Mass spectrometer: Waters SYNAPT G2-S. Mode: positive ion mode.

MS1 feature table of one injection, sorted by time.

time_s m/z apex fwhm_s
80 232.928 8.5e1 28
80 180.975 8.3e1 8
82 188.988 5.0e2 156
82 195.120 1.7e2 18
82 143.040 1.5e2 22
82 244.937 1.4e2 6
82 137.986 1.4e2 11
82 231.897 1.4e2 39
82 336.870 1.2e2 26
82 119.087 1.1e2 26
82 247.894 1.0e2 18
82 106.992 1.0e2 10
82 250.963 1.0e2 10
82 337.871 1.0e2 10
82 278.901 8.5e1 13
83 297.875 1.3e2 15
83 148.019 9.9e1 35
83 258.152 9.9e1 11
83 217.957 9.8e1 10
83 254.869 9.8e1 15
83 234.938 8.2e1 9
84 190.943 2.1e2 24
84 334.835 1.4e2 9
84 132.976 1.3e2 50
84 287.889 1.3e2 25
84 141.936 1.2e2 43
84 191.143 1.2e2 16
84 288.923 1.1e2 61
84 281.054 9.2e1 11
85 213.922 1.8e2 18
85 224.926 1.5e2 12
85 158.962 1.4e2 103
85 240.888 1.3e2 7
85 212.918 1.1e2 16
85 172.975 9.6e1 29
86 130.159 4.4e2 5
86 191.917 1.7e2 5
86 173.931 1.4e2 39
86 185.005 9.0e1 8
86 226.874 8.7e1 8
87 225.132 1.7e2 11
87 210.951 1.3e2 25
87 234.933 1.2e2 41
87 161.133 1.1e2 25
87 195.937 9.3e1 15
88 194.934 1.2e2 18
88 155.155 1.2e2 11
88 201.867 9.3e1 12
89 282.221 1.4e2 42
89 258.952 1.1e2 16
89 194.911 9.5e1 24
89 208.954 8.9e1 17
91 270.918 1.5e2 58
91 185.925 1.3e2 33
91 298.878 1.2e2 33
91 240.893 1.1e2 6
91 186.935 1.0e2 26
91 273.889 9.8e1 10
91 334.829 8.8e1 8
91 180.988 8.3e1 20
92 284.894 1.9e2 141
92 220.936 1.7e2 30
92 186.964 1.6e2 12
92 175.969 1.5e2 17
92 313.848 1.2e2 16
92 172.987 1.1e2 22
93 193.909 1.2e2 14
93 263.870 9.3e1 11
94 134.942 6.3e2 190
94 259.892 1.4e2 17
94 334.870 1.2e2 8
94 285.278 1.1e2 22
94 337.834 1.1e2 10
94 238.895 9.2e1 4
95 173.078 6.8e2 6
95 244.933 1.3e2 19
95 180.975 9.1e1 6
96 274.880 1.6e2 25
96 156.077 1.1e2 47
97 136.922 2.7e2 36
97 154.991 1.3e2 29
97 132.102 1.2e2 13
97 279.869 9.2e1 9
97 254.920 8.6e1 5
97 108.960 8.3e1 8
98 128.985 1.4e2 20
98 276.906 1.4e2 15
98 272.930 1.2e2 43
98 365.105 1.1e2 96
98 218.937 1.0e2 21
98 242.887 9.4e1 7
100 158.971 1.5e2 40
100 190.994 1.4e2 14
100 203.053 1.3e2 64
101 256.900 1.3e2 25
101 245.867 1.1e2 9
101 160.917 9.7e1 15
102 192.941 3.6e2 87
102 190.944 2.0e2 9
102 262.861 1.9e2 25
